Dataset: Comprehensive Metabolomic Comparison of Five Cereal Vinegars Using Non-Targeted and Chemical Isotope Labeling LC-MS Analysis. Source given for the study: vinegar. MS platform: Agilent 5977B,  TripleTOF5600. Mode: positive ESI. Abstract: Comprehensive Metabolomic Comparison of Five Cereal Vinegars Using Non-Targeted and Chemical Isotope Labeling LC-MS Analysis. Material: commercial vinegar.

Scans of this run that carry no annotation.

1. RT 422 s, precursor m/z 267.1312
73.070 ... 4.6
77.039 ... 2.4
84.045 ... 5.0
110.072 ... 11.4
136.071 ... 25.4
154.047 ... 50.4
154.083 ... 6.8
158.059 ... 13.7
221.082 ... 12.1
249.083 ... 8.6
267.130 ... 100.0

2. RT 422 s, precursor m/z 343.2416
69.073 ... 22.4
70.068 ... 31.2
71.071 ... 7.3
86.098 ... 100.0
87.100 ... 50.2
101.022 ... 19.2
116.073 ... 52.2
117.072 ... 27.2
177.058 ... 6.9
199.176 ... 38.0
199.188 ... 4.9
200.183 ... 46.7
227.169 ... 7.8
228.177 ... 17.0
228.190 ... 5.2
229.157 ... 10.5
235.069 ... 5.3
248.126 ... 10.9
261.048 ... 11.2
301.111 ... 12.0
313.099 ... 9.2
325.082 ... 6.3

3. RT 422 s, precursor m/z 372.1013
70.065 ... 7.1
73.048 ... 24.4
74.052 ... 10.4
116.068 ... 7.6
133.014 ... 12.8
223.941 ... 10.6
241.124 ... 25.8
248.981 ... 6.4
249.995 ... 15.9
250.972 ... 14.4
251.964 ... 16.0
251.977 ... 15.2
265.021 ... 9.8
266.022 ... 19.7
266.999 ... 39.5
267.998 ... 100.0
279.097 ... 6.7
282.050 ... 27.9
326.131 ... 9.1
354.142 ... 13.3
354.225 ... 15.2
356.069 ... 64.5

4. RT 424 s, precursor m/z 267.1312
70.942 ... 3.6
77.038 ... 11.1
84.046 ... 5.8
91.052 ... 4.0
114.997 ... 4.5
116.992 ... 2.3
150.074 ... 7.8
154.050 ... 52.2
154.085 ... 5.2
163.044 ... 10.8
194.122 ... 5.9
206.086 ... 24.2
219.088 ... 9.4
221.036 ... 6.3
221.104 ... 25.1
221.128 ... 9.4
267.129 ... 100.0

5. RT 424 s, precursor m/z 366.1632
68.053 ... 1.8
86.094 ... 3.0
86.102 ... 3.0
88.077 ... 4.1
120.078 ... 5.4
128.054 ... 4.9
146.059 ... 2.6
169.964 ... 2.8
183.060 ... 5.9
188.037 ... 3.0
219.123 ... 3.2
223.079 ... 6.5
228.099 ... 4.9
235.080 ... 6.7
239.112 ... 5.1
253.080 ... 45.0
263.140 ... 1.8
322.100 ... 5.9
322.133 ... 2.0
330.147 ... 4.0
366.167 ... 100.0

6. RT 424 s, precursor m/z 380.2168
69.074 ... 2.7
83.053 ... 1.4
86.096 ... 7.4
96.043 ... 8.7
106.067 ... 1.6
136.040 ... 1.4
155.118 ... 9.7
164.074 ... 4.0
168.136 ... 14.6
180.082 ... 2.1
183.116 ... 10.7
196.121 ... 2.7
247.036 ... 1.2
263.178 ... 31.3
285.174 ... 2.0
285.188 ... 2.0
305.159 ... 5.4
309.175 ... 4.8
362.122 ... 3.0
362.148 ... 1.5
362.166 ... 5.9
380.214 ... 100.0

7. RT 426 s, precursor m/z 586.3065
86.097 ... 17.1
116.073 ... 10.5
132.100 ... 47.3
140.069 ... 7.7
168.062 ... 8.4
185.088 ... 41.2
185.102 ... 8.8
209.066 ... 3.1
209.074 ... 9.4
213.067 ... 6.3
213.087 ... 12.6
227.078 ... 47.3
227.171 ... 13.0
323.141 ... 15.6
326.167 ... 19.5
343.058 ... 12.0
344.104 ... 4.0
344.130 ... 4.0
344.178 ... 100.0
497.270 ... 9.7

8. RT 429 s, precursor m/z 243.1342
56.053 ... 16.3
84.046 ... 100.0
86.098 ... 50.0
129.066 ... 4.4
132.102 ... 24.3
141.065 ... 4.1
152.107 ... 2.5
197.129 ... 23.0
243.136 ... 3.8

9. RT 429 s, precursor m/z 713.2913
243.135 ... 21.3
281.051 ... 50.1
282.067 ... 22.2
338.077 ... 23.3
354.176 ... 20.4
408.150 ... 21.9
409.160 ... 74.7
452.150 ... 61.0
453.133 ... 47.8
453.163 ... 34.7
470.162 ... 55.0
471.162 ... 100.0
471.199 ... 24.4
471.231 ... 35.4
503.152 ... 39.2
504.155 ... 67.7
504.172 ... 73.4
521.172 ... 20.7
522.174 ... 81.3
523.218 ... 19.3
540.196 ... 21.0
598.274 ... 27.5

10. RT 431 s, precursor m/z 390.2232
58.069 ... 5.4
72.084 ... 23.3
84.047 ... 4.1
86.062 ... 57.2
86.099 ... 7.0
97.993 ... 7.0
132.066 ... 73.0
142.053 ... 16.4
152.038 ... 11.5
159.077 ... 17.4
170.115 ... 4.6
212.057 ... 5.8
212.067 ... 7.8
213.124 ... 11.7
231.132 ... 100.0
231.173 ... 6.8
241.132 ... 5.5
250.973 ... 7.0
259.132 ... 14.3
267.004 ... 5.8
270.978 ... 5.8
372.087 ... 10.3

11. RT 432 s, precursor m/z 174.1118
56.053 ... 9.8
57.061 ... 8.7
58.069 ... 4.3
60.047 ... 2.5
69.073 ... 53.2
86.098 ... 100.0
128.107 ... 14.5
132.101 ... 8.6
144.078 ... 3.8
145.084 ... 7.7

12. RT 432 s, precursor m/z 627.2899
152.038 ... 3.5
166.055 ... 3.2
168.068 ... 4.9
212.060 ... 29.7
230.072 ... 2.9
253.095 ... 2.5
265.092 ... 2.1
281.080 ... 3.2
297.148 ... 5.6
322.111 ... 2.8
385.161 ... 48.0
385.250 ... 2.3
392.186 ... 10.1
436.174 ... 100.0
454.187 ... 65.2
627.291 ... 9.6

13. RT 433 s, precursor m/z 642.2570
183.029 ... 23.2
199.050 ... 17.1
213.075 ... 9.0
241.062 ... 33.1
242.070 ... 17.0
268.119 ... 7.8
297.062 ... 10.2
310.132 ... 100.0
313.119 ... 15.4
320.111 ... 7.6
338.083 ... 23.3
364.121 ... 9.7
378.106 ... 15.9
379.148 ... 25.8
379.168 ... 8.8
382.100 ... 7.7
400.127 ... 59.5
405.132 ... 15.9
407.148 ... 21.0
408.086 ... 10.2
451.143 ... 40.5
469.151 ... 55.2

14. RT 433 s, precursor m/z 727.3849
86.098 ... 2.0
132.102 ... 7.6
197.128 ... 24.2
225.126 ... 2.0
243.134 ... 100.0
485.149 ... 2.6
485.195 ... 4.7
485.255 ... 48.7
709.248 ... 2.1

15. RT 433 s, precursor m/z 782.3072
179.117 ... 2.5
279.045 ... 5.1
297.058 ... 15.3
298.058 ... 10.6
433.116 ... 7.7
435.144 ... 5.8
477.167 ... 3.4
478.175 ... 4.7
503.114 ... 3.1
503.156 ... 43.4
504.163 ... 100.0
521.154 ... 14.8
521.185 ... 11.9
522.174 ... 48.6
522.202 ... 4.2
539.180 ... 18.2
539.244 ... 4.3
540.175 ... 26.0
540.203 ... 6.4
609.072 ... 3.0
667.300 ... 5.6
764.282 ... 6.4

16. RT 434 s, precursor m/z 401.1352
86.099 ... 36.1
113.962 ... 40.9
128.106 ... 29.4
152.038 ... 24.1
156.099 ... 32.5
182.028 ... 23.7
184.041 ... 26.5
197.132 ... 17.4
199.051 ... 31.2
212.060 ... 100.0
213.065 ... 19.0
241.052 ... 19.2
243.077 ... 73.6
267.127 ... 17.0
309.126 ... 45.5
311.137 ... 65.1
311.154 ... 27.5
313.122 ... 50.5
357.142 ... 19.7
359.117 ... 30.8
385.154 ... 25.4
385.170 ... 40.7

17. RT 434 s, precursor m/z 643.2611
242.060 ... 3.8
253.064 ... 7.5
263.052 ... 3.1
279.044 ... 3.2
281.059 ... 19.3
297.054 ... 8.9
310.135 ... 10.0
311.134 ... 7.1
314.121 ... 3.8
338.083 ... 9.7
339.090 ... 3.5
380.159 ... 6.8
390.153 ... 5.1
401.136 ... 7.3
406.144 ... 3.3
408.156 ... 43.4
451.139 ... 4.0
452.151 ... 100.0
470.130 ... 2.9
470.157 ... 41.9
625.248 ... 7.1
643.263 ... 2.7

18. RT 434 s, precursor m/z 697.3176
212.056 ... 14.2
213.061 ... 9.3
243.140 ... 5.7
263.062 ... 5.2
392.196 ... 6.3
393.180 ... 6.3
393.201 ... 10.8
436.176 ... 80.2
437.178 ... 100.0
454.179 ... 16.9
454.200 ... 26.7
455.189 ... 68.2
487.176 ... 16.1
487.190 ... 8.5
487.213 ... 6.0
488.193 ... 36.3
505.204 ... 11.8
506.188 ... 8.7
506.205 ... 30.7
523.229 ... 5.7
524.212 ... 34.8
697.323 ... 18.6

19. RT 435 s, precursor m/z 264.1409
70.070 ... 100.0
71.070 ... 55.5
81.032 ... 28.1
86.098 ... 16.1
120.080 ... 19.0
144.067 ... 12.5
148.074 ... 12.7
173.081 ... 4.6
190.119 ... 9.6
190.994 ... 19.2
207.038 ... 50.0

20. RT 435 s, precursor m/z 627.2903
152.037 ... 3.4
166.054 ... 3.1
168.067 ... 4.0
212.059 ... 29.2
230.068 ... 2.7
253.086 ... 3.7
263.073 ... 2.4
265.088 ... 3.8
281.087 ... 2.7
297.151 ... 4.5
322.107 ... 3.0
385.162 ... 39.7
392.181 ... 10.0
436.171 ... 100.0
454.182 ... 52.7
627.298 ... 2.7

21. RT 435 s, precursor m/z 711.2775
297.061 ... 8.0
310.091 ... 17.3
320.121 ... 7.5
336.103 ... 23.9
338.075 ... 15.8
338.097 ... 14.1
364.139 ... 11.1
379.152 ... 17.2
382.110 ... 6.8
405.124 ... 16.5
407.152 ... 16.9
425.155 ... 9.6
433.118 ... 17.0
451.124 ... 21.3
451.149 ... 42.9
469.148 ... 100.0
476.158 ... 9.2
502.146 ... 11.5
520.153 ... 9.1
520.187 ... 8.5
538.162 ... 11.9
693.255 ... 9.8

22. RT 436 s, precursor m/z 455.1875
84.043 ... 8.2
152.038 ... 8.3
152.106 ... 7.4
166.059 ... 15.5
211.143 ... 10.9
212.053 ... 13.1
213.062 ... 16.4
227.099 ... 13.5
227.113 ... 18.1
264.080 ... 12.2
266.099 ... 7.3
281.095 ... 18.8
282.077 ... 10.1
323.104 ... 16.2
340.193 ... 22.1
340.207 ... 8.3
342.160 ... 11.1
393.181 ... 14.9
436.174 ... 18.8
437.170 ... 100.0
437.203 ... 18.8
455.185 ... 24.0

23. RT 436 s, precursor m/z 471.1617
139.981 ... 10.6
169.007 ... 11.6
208.114 ... 11.5
211.018 ... 14.4
252.044 ... 25.2
253.056 ... 14.2
254.060 ... 14.2
279.044 ... 13.3
281.050 ... 26.6
298.056 ... 10.3
338.070 ... 21.9
339.075 ... 14.6
363.155 ... 15.1
391.148 ... 68.7
408.147 ... 12.0
409.146 ... 42.2
409.167 ... 100.0
427.187 ... 12.3
438.189 ... 12.5
453.126 ... 29.6
453.157 ... 80.0
453.186 ... 50.7

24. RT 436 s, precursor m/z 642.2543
199.050 ... 16.4
241.061 ... 34.5
242.061 ... 10.8
281.090 ... 19.4
310.080 ... 23.7
310.133 ... 100.0
313.118 ... 12.3
336.096 ... 16.1
338.068 ... 13.6
338.083 ... 35.8
364.141 ... 15.9
379.161 ... 54.8
382.111 ... 20.8
400.124 ... 48.0
400.141 ... 16.7
407.137 ... 22.5
407.159 ... 18.7
451.132 ... 70.8
469.154 ... 86.1
469.182 ... 22.1
469.229 ... 12.1
642.261 ... 21.2

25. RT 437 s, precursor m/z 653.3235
116.068 ... 5.6
129.065 ... 7.4
186.086 ... 26.3
197.127 ... 12.5
225.123 ... 14.2
226.120 ... 5.4
227.106 ... 17.2
240.098 ... 12.9
244.125 ... 6.2
280.086 ... 6.0
297.119 ... 38.7
299.169 ... 18.8
395.163 ... 5.9
409.221 ... 10.0
410.195 ... 20.0
410.208 ... 8.8
427.233 ... 15.6
520.253 ... 5.4
521.227 ... 10.0
538.260 ... 100.0
635.312 ... 9.5
653.333 ... 30.8

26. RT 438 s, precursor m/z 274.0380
56.947 ... 8.7
69.072 ... 17.5
70.069 ... 12.8
70.960 ... 6.5
84.039 ... 24.6
86.098 ... 76.5
97.987 ... 19.0
113.963 ... 56.9
128.060 ... 17.3
128.107 ... 52.1
137.961 ... 18.0
141.964 ... 13.7
152.030 ... 23.6
156.109 ... 14.4
168.066 ... 14.9
169.066 ... 15.0
173.051 ... 5.0
177.061 ... 20.4
201.044 ... 100.0
212.056 ... 94.9
232.030 ... 26.3
243.126 ... 23.9

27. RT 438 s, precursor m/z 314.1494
55.938 ... 11.9
72.088 ... 10.5
72.941 ... 9.1
86.098 ... 46.6
97.991 ... 29.8
116.965 ... 7.7
128.107 ... 12.0
132.085 ... 6.1
152.031 ... 13.1
152.043 ... 15.3
156.106 ... 8.9
166.060 ... 16.0
168.063 ... 16.1
168.089 ... 9.2
172.075 ... 17.4
183.028 ... 16.8
201.088 ... 22.6
212.055 ... 100.0
223.135 ... 7.9
281.056 ... 8.9
296.137 ... 9.1
314.150 ... 54.9

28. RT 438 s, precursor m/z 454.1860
84.043 ... 2.9
97.991 ... 2.8
115.091 ... 3.4
152.039 ... 14.4
152.097 ... 2.4
152.108 ... 3.9
163.079 ... 2.4
166.057 ... 4.9
168.067 ... 3.3
198.120 ... 6.3
212.061 ... 35.5
226.117 ... 19.5
230.075 ... 6.3
263.063 ... 18.6
265.071 ... 6.2
281.079 ... 6.9
281.153 ... 5.3
320.093 ... 4.6
333.154 ... 5.8
337.154 ... 4.7
392.197 ... 12.0
436.178 ... 100.0

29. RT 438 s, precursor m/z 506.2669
70.067 ... 16.5
86.095 ... 25.6
143.113 ... 3.1
152.106 ... 6.5
173.936 ... 15.6
197.140 ... 14.7
253.066 ... 20.9
263.137 ... 72.4
263.154 ... 12.8
264.138 ... 85.4
281.069 ... 39.6
297.052 ... 40.7
335.085 ... 4.8
388.089 ... 20.7
408.139 ... 31.8
408.161 ... 15.9
452.140 ... 100.0
488.141 ... 11.6
488.180 ... 17.4
488.210 ... 23.2

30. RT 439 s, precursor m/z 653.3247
129.065 ... 6.8
186.086 ... 18.4
197.127 ... 10.9
225.117 ... 14.7
226.121 ... 10.2
227.100 ... 14.6
240.098 ... 12.0
244.125 ... 4.5
254.145 ... 6.9
257.127 ... 5.7
280.094 ... 5.1
282.142 ... 4.3
297.119 ... 31.8
299.167 ... 17.8
314.153 ... 6.3
382.200 ... 7.3
410.204 ... 37.5
411.237 ... 6.2
427.223 ... 17.7
521.260 ... 5.9
538.259 ... 100.0
636.296 ... 15.5

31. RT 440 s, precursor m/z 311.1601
53.043 ... 2.8
80.050 ... 2.3
81.035 ... 9.7
86.097 ... 7.6
96.043 ... 4.3
96.052 ... 2.5
108.044 ... 3.6
119.069 ... 2.1
125.067 ... 2.1
133.059 ... 2.2
136.039 ... 100.0
151.037 ... 2.3
162.104 ... 2.4
190.996 ... 6.5
221.098 ... 2.8
239.096 ... 7.8
265.127 ... 2.1
267.150 ... 3.1
293.159 ... 2.2

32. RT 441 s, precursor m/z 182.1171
56.054 ... 14.2
56.965 ... 17.9
78.032 ... 4.2
108.087 ... 19.7
112.041 ... 100.0
122.951 ... 10.5
135.993 ... 11.0
182.114 ... 92.7

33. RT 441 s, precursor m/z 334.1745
70.067 ... 34.6
87.103 ... 6.7
89.041 ... 3.0
103.053 ... 13.0
116.071 ... 31.0
120.080 ... 100.0
148.076 ... 5.8
170.059 ... 12.5
172.079 ... 4.2
181.050 ... 8.6
191.112 ... 16.6
191.122 ... 6.6
242.062 ... 5.0
271.120 ... 10.5
286.112 ... 5.4
288.127 ... 8.1
288.142 ... 8.1
289.107 ... 2.7

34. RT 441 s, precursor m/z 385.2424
55.055 ... 42.3
57.035 ... 28.7
72.083 ... 12.9
73.067 ... 100.0
75.042 ... 42.8
86.100 ... 28.2
96.041 ... 14.9
131.072 ... 13.0
139.981 ... 9.0
147.094 ... 77.7
147.106 ... 18.4
149.075 ... 13.9
149.083 ... 7.0
152.032 ... 18.7
168.068 ... 14.8
174.047 ... 10.0
203.134 ... 8.1
212.055 ... 44.2
221.136 ... 73.4
270.191 ... 25.0
310.102 ... 6.7
326.157 ... 13.7

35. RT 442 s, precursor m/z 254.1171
81.040 ... 2.7
122.058 ... 2.4
123.059 ... 2.4
127.056 ... 2.4
141.066 ... 4.1
152.064 ... 4.2
165.067 ... 2.8
166.057 ... 2.2
167.075 ... 9.2
180.075 ... 2.3
182.096 ... 13.3
191.082 ... 3.0
192.082 ... 9.2
193.087 ... 39.7
194.092 ... 47.9
195.094 ... 5.4
208.111 ... 27.8
209.119 ... 8.1
236.161 ... 7.9
238.083 ... 6.0
239.092 ... 10.6
254.118 ... 100.0

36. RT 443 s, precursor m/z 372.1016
70.067 ... 27.2
73.046 ... 32.4
74.048 ... 10.8
112.073 ... 12.6
140.073 ... 13.4
152.105 ... 61.5
175.122 ... 17.4
180.097 ... 10.1
196.101 ... 12.3
225.149 ... 7.5
250.972 ... 33.6
251.967 ... 46.6
265.019 ... 20.4
267.005 ... 49.1
267.998 ... 100.0
281.057 ... 8.4
282.055 ... 17.9
288.097 ... 8.5
336.108 ... 9.2
354.207 ... 76.4
354.223 ... 42.2
356.065 ... 57.9

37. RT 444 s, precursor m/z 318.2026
55.058 ... 18.5
57.059 ... 5.2
60.047 ... 13.0
72.083 ... 100.0
86.097 ... 38.7
87.057 ... 2.3
110.093 ... 2.4
114.095 ... 3.3
128.105 ... 2.6
132.102 ... 43.5
141.104 ... 4.1
152.068 ... 4.3
154.060 ... 2.4
159.111 ... 42.6
173.127 ... 44.9
183.114 ... 2.6
187.107 ... 19.7
201.120 ... 24.2
219.132 ... 76.8
226.091 ... 7.8
237.127 ... 2.4
272.165 ... 7.6

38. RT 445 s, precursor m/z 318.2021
55.057 ... 17.9
57.064 ... 6.5
60.047 ... 18.3
72.083 ... 84.4
86.098 ... 32.6
111.090 ... 2.9
132.101 ... 39.0
141.100 ... 3.9
141.113 ... 3.1
155.123 ... 4.9
159.113 ... 44.4
173.129 ... 43.6
187.111 ... 35.2
201.123 ... 15.3
213.083 ... 4.9
219.135 ... 100.0
226.083 ... 2.7
229.117 ... 4.7
283.161 ... 3.3
300.135 ... 2.8
300.187 ... 5.1
318.204 ... 2.6

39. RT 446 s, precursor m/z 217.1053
77.040 ... 7.6
81.036 ... 4.7
83.054 ... 6.3
115.051 ... 3.7
127.050 ... 4.9
128.058 ... 4.9
129.062 ... 3.9
134.053 ... 5.0
142.063 ... 4.1
152.063 ... 27.0
153.065 ... 28.1
154.066 ... 6.4
155.068 ... 29.3
156.071 ... 5.4
159.090 ... 4.3
180.090 ... 5.8
181.081 ... 11.6
183.068 ... 13.4
184.071 ... 56.9
197.084 ... 16.9
198.097 ... 20.7
199.093 ... 100.0

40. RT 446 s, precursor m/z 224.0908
65.044 ... 8.3
73.048 ... 7.1
76.032 ... 4.8
77.043 ... 12.1
80.051 ... 17.8
103.057 ... 25.1
109.055 ... 37.9
118.996 ... 6.0
119.999 ... 6.0
124.077 ... 71.8
133.012 ... 4.8
134.010 ... 6.4
138.967 ... 4.9
161.952 ... 12.3
163.967 ... 5.3
164.105 ... 7.0
165.980 ... 13.3
176.974 ... 5.5
190.996 ... 24.7
191.999 ... 73.3
207.027 ... 11.9
208.032 ... 100.0

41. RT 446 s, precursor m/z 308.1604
70.067 ... 6.2
80.052 ... 13.3
89.042 ... 9.4
111.057 ... 5.2
118.064 ... 16.2
134.097 ... 100.0
136.063 ... 11.6
139.084 ... 11.7
141.064 ... 26.5
145.027 ... 12.0
160.116 ... 25.1
161.104 ... 6.3
163.034 ... 9.5
167.116 ... 19.3
169.098 ... 22.6
177.039 ... 26.4
195.107 ... 6.9
195.116 ... 32.9
197.128 ... 13.9
236.125 ... 17.2
262.152 ... 12.1
280.163 ... 72.7

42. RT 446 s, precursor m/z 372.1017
70.065 ... 18.5
73.048 ... 26.4
84.047 ... 14.9
112.077 ... 10.4
140.070 ... 16.9
152.047 ... 8.5
152.111 ... 7.9
205.008 ... 9.9
222.939 ... 16.2
223.941 ... 7.4
225.160 ... 8.9
245.089 ... 12.3
250.969 ... 27.3
251.969 ... 46.7
266.999 ... 33.8
268.000 ... 100.0
282.053 ... 16.5
285.008 ... 15.0
326.139 ... 16.0
354.184 ... 9.3
354.220 ... 14.8
356.069 ... 57.6

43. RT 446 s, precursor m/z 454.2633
70.069 ... 41.6
110.073 ... 24.5
120.079 ... 11.0
121.085 ... 7.3
144.095 ... 20.0
145.108 ... 16.1
153.102 ... 8.2
192.104 ... 18.5
198.118 ... 18.8
213.104 ... 19.5
214.143 ... 14.6
226.120 ... 100.0
229.157 ... 22.7
258.130 ... 16.1
311.178 ... 11.8
339.196 ... 9.2
339.209 ... 24.5
341.156 ... 12.3
365.113 ... 19.1
406.239 ... 53.7
436.137 ... 34.8
436.170 ... 13.9

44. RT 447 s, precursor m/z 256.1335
126.090 ... 4.3
129.072 ... 5.5
141.071 ... 11.4
142.058 ... 4.6
153.053 ... 5.9
154.059 ... 3.6
156.080 ... 19.2
164.072 ... 20.9
167.072 ... 7.5
168.083 ... 13.7
169.090 ... 8.7
170.098 ... 2.5
182.099 ... 6.5
184.076 ... 11.7
185.084 ... 15.7
196.083 ... 6.7
210.084 ... 2.8
212.069 ... 14.7
213.074 ... 74.5
213.091 ... 13.9
226.079 ... 5.8
256.136 ... 100.0

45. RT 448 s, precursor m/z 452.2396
69.071 ... 4.5
72.085 ... 3.0
76.041 ... 2.6
98.098 ... 5.9
144.102 ... 100.0
182.084 ... 3.4
243.169 ... 32.3
271.168 ... 27.2
281.143 ... 2.5
315.092 ... 7.0
432.219 ... 3.1
434.188 ... 2.1
452.240 ... 11.6

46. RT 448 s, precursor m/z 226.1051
66.040 ... 9.9
69.036 ... 10.1
80.054 ... 8.2
91.057 ... 11.6
109.077 ... 9.5
113.022 ... 25.9
121.072 ... 23.4
124.108 ... 10.2
136.043 ... 10.7
146.076 ... 11.0
147.091 ... 51.7
148.095 ... 100.0
154.078 ... 15.1
154.096 ... 11.3
166.079 ... 11.8
166.102 ... 72.6
166.910 ... 11.8
170.055 ... 11.9
193.999 ... 33.9
198.056 ... 17.1
210.044 ... 8.8
226.103 ... 73.2

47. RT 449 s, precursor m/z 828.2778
145.029 ... 8.0
177.054 ... 57.7
291.076 ... 2.4
309.096 ... 100.0
405.101 ... 2.9
405.123 ... 5.7
441.122 ... 5.5
441.146 ... 17.9
573.176 ... 6.8
573.198 ... 2.3
792.209 ... 4.0
828.276 ... 6.2

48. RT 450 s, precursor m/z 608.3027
84.047 ... 14.7
129.065 ... 34.4
144.103 ... 39.2
146.093 ... 23.3
181.097 ... 50.0
209.092 ... 58.3
239.119 ... 17.3
240.096 ... 39.5
254.147 ... 11.9
255.135 ... 48.5
257.122 ... 35.8
337.150 ... 100.0
354.171 ... 50.2
365.182 ... 16.6
366.179 ... 16.6
382.219 ... 14.6
383.187 ... 24.3
383.199 ... 28.0
400.213 ... 24.8
437.214 ... 23.4
465.204 ... 62.7
465.224 ... 37.4

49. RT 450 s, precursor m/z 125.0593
56.965 ... 18.8
63.027 ... 9.9
65.041 ... 100.0
80.052 ... 5.6
81.038 ... 11.2
87.990 ... 17.5
93.031 ... 19.5
108.021 ... 3.2

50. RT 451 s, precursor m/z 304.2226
72.083 ... 100.0
97.995 ... 14.2
99.947 ... 9.6
111.123 ... 11.3
114.091 ... 47.0
118.085 ... 40.3
131.065 ... 19.2
134.955 ... 11.1
142.082 ... 31.2
142.090 ... 11.4
148.082 ... 26.2
168.071 ... 9.3
174.091 ... 9.5
181.070 ... 9.6
183.071 ... 22.6
187.055 ... 9.8
190.080 ... 13.2
208.091 ... 24.1
212.056 ... 54.0
245.093 ... 11.2
258.048 ... 32.6
286.102 ... 20.2

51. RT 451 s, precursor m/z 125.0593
55.937 ... 4.5
60.988 ... 3.1
63.027 ... 30.3
65.040 ... 100.0
77.038 ... 3.5
92.028 ... 3.9
93.033 ... 17.4
108.020 ... 12.5

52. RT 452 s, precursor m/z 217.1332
51.028 ... 11.2
53.042 ... 22.7
72.083 ... 3.3
81.035 ... 100.0
83.047 ... 7.1
91.058 ... 2.5
98.972 ... 3.9
127.049 ... 5.9
131.058 ... 2.2
135.089 ... 3.0
145.075 ... 6.3
152.047 ... 6.4
155.072 ... 13.0
160.063 ... 6.6
173.079 ... 5.1
174.077 ... 3.4
184.064 ... 8.8
199.084 ... 9.2
199.098 ... 2.8
217.130 ... 48.9

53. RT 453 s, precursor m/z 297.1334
53.042 ... 4.3
56.969 ... 6.7
70.067 ... 4.9
73.052 ... 7.6
81.034 ... 38.5
82.038 ... 16.0
112.037 ... 6.2
162.970 ... 3.4
164.985 ... 3.4
179.004 ... 4.3
191.000 ... 21.7
203.003 ... 4.2
205.014 ... 39.2
207.023 ... 11.8
207.039 ... 4.2
223.038 ... 3.9
248.988 ... 47.4
253.122 ... 4.2
265.022 ... 53.6
266.995 ... 3.2
281.051 ... 100.0
297.132 ... 15.8

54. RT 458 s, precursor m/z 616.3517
72.083 ... 2.8
86.099 ... 21.7
101.066 ... 3.3
116.076 ... 2.6
120.081 ... 5.8
132.108 ... 5.6
144.100 ... 3.9
197.134 ... 2.3
199.188 ... 4.6
219.152 ... 8.4
243.184 ... 7.6
245.185 ... 100.0
247.147 ... 5.1
362.123 ... 9.3
362.186 ... 7.7
362.220 ... 11.6
372.126 ... 3.1
410.108 ... 4.9
580.241 ... 3.9

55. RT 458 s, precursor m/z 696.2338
145.028 ... 12.3
177.054 ... 65.5
195.074 ... 2.5
249.070 ... 3.5
309.096 ... 100.0
391.170 ... 2.4
405.114 ... 6.0
441.135 ... 20.4
442.148 ... 5.0
442.237 ... 3.8
573.174 ... 2.2
661.192 ... 2.3

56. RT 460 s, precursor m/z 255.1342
56.053 ... 8.5
70.067 ... 100.0
84.046 ... 71.1
144.102 ... 54.5
181.097 ... 28.1
209.090 ... 14.7
255.135 ... 6.2

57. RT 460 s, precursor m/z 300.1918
70.067 ... 69.6
81.047 ... 3.0
84.046 ... 37.4
85.030 ... 3.1
86.099 ... 8.2
116.066 ... 3.6
144.102 ... 100.0
156.076 ... 5.5
181.098 ... 69.0
184.066 ... 6.0
193.091 ... 3.1
198.086 ... 6.2
203.981 ... 3.2
209.093 ... 44.9
223.129 ... 6.6
237.126 ... 12.0
254.107 ... 13.3
254.119 ... 5.3
254.138 ... 7.1
255.125 ... 15.0
255.141 ... 50.4
282.117 ... 7.5

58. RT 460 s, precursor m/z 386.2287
70.067 ... 43.9
84.082 ... 15.4
86.098 ... 8.8
98.060 ... 4.7
128.067 ... 4.8
130.085 ... 41.3
132.100 ... 7.3
144.100 ... 35.9
181.096 ... 26.3
183.146 ... 7.1
191.082 ... 4.4
196.075 ... 5.9
209.087 ... 26.7
215.142 ... 22.4
223.071 ... 4.7
229.154 ... 100.0
243.176 ... 6.6
254.140 ... 5.0
255.140 ... 81.5
273.149 ... 12.2
273.158 ... 20.1
386.230 ... 39.4

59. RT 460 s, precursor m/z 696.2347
145.029 ... 15.3
177.053 ... 77.4
195.066 ... 4.3
291.078 ... 2.7
307.146 ... 3.9
309.098 ... 100.0
314.201 ... 2.2
405.140 ... 3.4
415.130 ... 3.5
441.130 ... 10.2
441.146 ... 13.3
573.198 ... 2.9

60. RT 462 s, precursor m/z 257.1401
70.067 ... 100.0
71.069 ... 40.2
84.044 ... 57.5
84.084 ... 12.3
85.049 ... 12.3
86.049 ... 28.3
86.100 ... 7.1
139.997 ... 13.5
144.102 ... 59.6
145.098 ... 64.4
146.102 ... 20.7
146.113 ... 27.7
150.035 ... 9.4
160.068 ... 19.3
167.035 ... 19.7
170.059 ... 14.9
171.097 ... 20.0
183.102 ... 46.5
209.090 ... 11.0
225.112 ... 17.2
239.124 ... 11.8
257.140 ... 52.1
